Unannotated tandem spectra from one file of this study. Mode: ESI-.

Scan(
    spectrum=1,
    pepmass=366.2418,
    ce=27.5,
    peakList=[(330.239,10000),(366.241,7021),(59.014,2430),(292.203,1910),(79.969,1090)]
)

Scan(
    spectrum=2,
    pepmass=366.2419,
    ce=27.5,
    peakList=[(366.241,10000),(96.960,7339),(59.014,730),(158.858,690),(150.033,680),(66.030,570),(53.903,560)]
)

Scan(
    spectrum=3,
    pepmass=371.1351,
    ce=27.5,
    peakList=[(59.014,10000)]
)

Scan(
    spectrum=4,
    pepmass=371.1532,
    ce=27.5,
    peakList=[(115.921,10000),(100.934,6641),(371.154,500),(255.234,440),(71.014,250)]
)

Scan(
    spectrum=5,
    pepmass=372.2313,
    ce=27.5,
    peakList=[(59.014,10000),(328.200,620),(93.004,540),(180.112,470)]
)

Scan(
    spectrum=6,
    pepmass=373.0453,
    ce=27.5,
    peakList=[(357.014,10000),(225.008,8701),(373.046,6108),(358.993,3030),(208.976,1920),(150.988,1050),(266.964,880),(59.014,860),(282.992,710),(243.018,640),(340.983,580),(89.043,520)]
)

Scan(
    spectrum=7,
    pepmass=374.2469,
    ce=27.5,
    peakList=[(59.014,10000),(195.123,2561),(313.886,2360),(152.053,2290),(153.904,2000),(66.891,1940),(50.041,1720)]
)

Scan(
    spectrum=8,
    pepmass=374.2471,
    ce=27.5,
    peakList=[(59.014,10000),(160.593,1100),(141.253,1030),(343.365,980),(72.953,960),(68.723,910),(69.111,900),(62.830,880)]
)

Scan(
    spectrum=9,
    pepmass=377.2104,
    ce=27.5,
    peakList=[(96.960,10000),(59.014,8379),(361.196,6401),(67.905,6001),(52.894,4980)]
)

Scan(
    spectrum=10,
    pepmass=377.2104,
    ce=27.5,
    peakList=[(61.988,10000),(59.014,1790),(115.042,1780),(206.166,1700),(183.207,1670),(99.031,1500),(367.922,1500),(118.111,1479),(145.192,1440),(123.978,1420),(56.035,1331)]
)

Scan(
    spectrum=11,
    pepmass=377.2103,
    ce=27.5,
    peakList=[(377.206,10000),(322.880,8311),(255.062,7290),(196.048,7231),(125.946,6909)]
)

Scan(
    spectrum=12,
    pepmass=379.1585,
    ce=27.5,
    peakList=[(116.928,10000),(379.159,9121),(99.926,6660),(115.921,2260),(100.934,1150),(84.939,490)]
)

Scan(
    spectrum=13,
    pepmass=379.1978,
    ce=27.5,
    peakList=[(59.014,10000)]
)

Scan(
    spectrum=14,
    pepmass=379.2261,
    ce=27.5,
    peakList=[(193.873,10000),(193.273,8691),(59.014,7949),(83.601,7930),(247.496,7661),(53.914,7349),(68.375,7100)]
)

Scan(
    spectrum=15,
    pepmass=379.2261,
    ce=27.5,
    peakList=[(361.133,10000),(96.960,2200),(219.053,330),(269.928,320),(299.257,270),(320.240,270),(340.897,270)]
)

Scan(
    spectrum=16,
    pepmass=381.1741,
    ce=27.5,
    peakList=[(381.174,10000),(116.928,9341),(99.926,5688),(115.921,2480),(100.933,1290),(84.939,740)]
)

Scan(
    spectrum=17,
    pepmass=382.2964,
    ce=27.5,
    peakList=[(59.014,10000)]
)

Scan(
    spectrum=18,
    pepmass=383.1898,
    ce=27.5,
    peakList=[(383.190,10000),(116.928,9209),(99.926,5762),(115.921,2040),(100.933,910),(253.254,470),(84.939,250),(100.905,200)]
)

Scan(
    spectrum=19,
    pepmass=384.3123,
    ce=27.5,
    peakList=[(59.014,10000)]
)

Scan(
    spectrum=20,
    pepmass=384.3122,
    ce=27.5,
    peakList=[(59.014,10000)]
)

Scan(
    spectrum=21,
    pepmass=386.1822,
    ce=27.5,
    peakList=[(61.988,10000),(59.014,520)]
)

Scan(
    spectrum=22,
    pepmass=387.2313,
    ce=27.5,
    peakList=[(65.001,10000),(189.908,9067),(58.939,8652),(70.073,8223)]
)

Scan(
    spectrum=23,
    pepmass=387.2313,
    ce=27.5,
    peakList=[(65.001,10000),(189.908,9067),(58.939,8652),(70.073,8223)]
)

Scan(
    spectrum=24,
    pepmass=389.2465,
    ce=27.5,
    peakList=[(59.014,10000),(119.123,5640),(214.794,4470),(339.003,4231),(237.102,4199),(65.981,3459)]
)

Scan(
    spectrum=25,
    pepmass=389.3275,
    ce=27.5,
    peakList=[(59.014,10000)]
)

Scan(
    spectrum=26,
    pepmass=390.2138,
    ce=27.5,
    peakList=[(61.988,10000)]
)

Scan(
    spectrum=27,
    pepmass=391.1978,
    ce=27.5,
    peakList=[(59.014,10000)]
)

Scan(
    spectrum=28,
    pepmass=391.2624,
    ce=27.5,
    peakList=[(59.014,10000),(92.226,940),(102.347,510),(129.275,500),(387.814,500),(178.768,490),(70.230,480),(144.381,430),(59.971,400),(59.199,390)]
)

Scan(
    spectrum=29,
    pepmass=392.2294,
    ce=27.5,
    peakList=[(61.988,10000),(96.960,2200),(79.957,610)]
)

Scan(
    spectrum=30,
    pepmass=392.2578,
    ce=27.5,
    peakList=[(59.014,10000)]
)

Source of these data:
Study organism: Astragalus membranaceus
Acquired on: Q Exactive
Project: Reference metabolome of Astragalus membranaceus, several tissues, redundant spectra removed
